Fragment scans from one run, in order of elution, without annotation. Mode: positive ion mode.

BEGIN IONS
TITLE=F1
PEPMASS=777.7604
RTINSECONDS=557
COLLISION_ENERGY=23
102.1277 999
153.9365 46
184.0735 184
190.1683 49
202.0892 81
228.9663 107
269.1404 48
383.0239 43
429.3597 44
485.4850 45
END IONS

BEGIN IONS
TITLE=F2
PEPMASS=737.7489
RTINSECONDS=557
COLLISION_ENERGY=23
86.0392 617
153.8587 608
202.0893 999
228.9688 901
323.7350 637
458.0161 564
725.5802 699
END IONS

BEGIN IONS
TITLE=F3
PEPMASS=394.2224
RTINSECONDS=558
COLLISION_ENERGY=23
141.9029 713
193.0146 863
228.9604 999
255.9163 714
262.3115 704
269.7100 751
END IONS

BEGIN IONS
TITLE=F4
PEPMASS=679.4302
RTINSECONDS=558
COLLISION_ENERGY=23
151.1759 17
202.0893 26
228.9613 24
264.2689 40
265.2719 35
266.2754 23
511.2429 999
567.3049 345
616.3286 17
623.3679 61
END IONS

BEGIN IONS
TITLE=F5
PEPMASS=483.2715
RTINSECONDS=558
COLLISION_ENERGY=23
76.8896 681
78.0060 684
89.0599 692
269.2888 674
306.1270 654
328.0807 625
329.8998 655
399.1807 733
409.2580 620
467.3568 999
END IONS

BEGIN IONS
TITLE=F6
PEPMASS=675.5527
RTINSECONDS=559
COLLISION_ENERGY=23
264.2685 11
675.5516 999
END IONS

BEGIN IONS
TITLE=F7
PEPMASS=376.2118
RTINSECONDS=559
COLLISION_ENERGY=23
81.9282 480
120.8649 457
124.1076 499
281.1562 462
376.2093 999
END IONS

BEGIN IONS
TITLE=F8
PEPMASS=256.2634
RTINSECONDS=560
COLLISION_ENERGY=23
256.2631 999
END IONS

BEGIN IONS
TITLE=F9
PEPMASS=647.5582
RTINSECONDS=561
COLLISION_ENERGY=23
647.5580 999
END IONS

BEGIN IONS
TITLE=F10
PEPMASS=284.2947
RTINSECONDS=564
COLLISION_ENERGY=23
284.2943 999
END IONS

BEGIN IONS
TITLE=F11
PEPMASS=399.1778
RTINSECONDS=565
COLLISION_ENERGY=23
57.0699 5
81.0699 8
116.1070 11
127.1117 10
134.1174 15
155.1431 5
228.9637 7
380.3517 8
381.3549 7
399.1775 999
END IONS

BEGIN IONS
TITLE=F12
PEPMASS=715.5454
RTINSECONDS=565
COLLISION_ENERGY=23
111.0850 146
126.9982 151
146.0745 136
228.9597 167
228.9720 150
270.1157 129
637.1626 127
647.5588 999
715.5464 788
END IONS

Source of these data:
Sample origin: Homo sapiens
MS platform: Thermo Orbitrap Exploris 240
Study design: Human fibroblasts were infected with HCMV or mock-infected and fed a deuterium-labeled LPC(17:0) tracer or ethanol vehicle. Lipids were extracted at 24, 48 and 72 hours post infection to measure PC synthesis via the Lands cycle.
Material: cultured fibroblast cells
Strain: HFF-hTERT fibroblasts
Time: 24 hours post infection
Treatment: HCMV infection (TB40/E-GFP)
Data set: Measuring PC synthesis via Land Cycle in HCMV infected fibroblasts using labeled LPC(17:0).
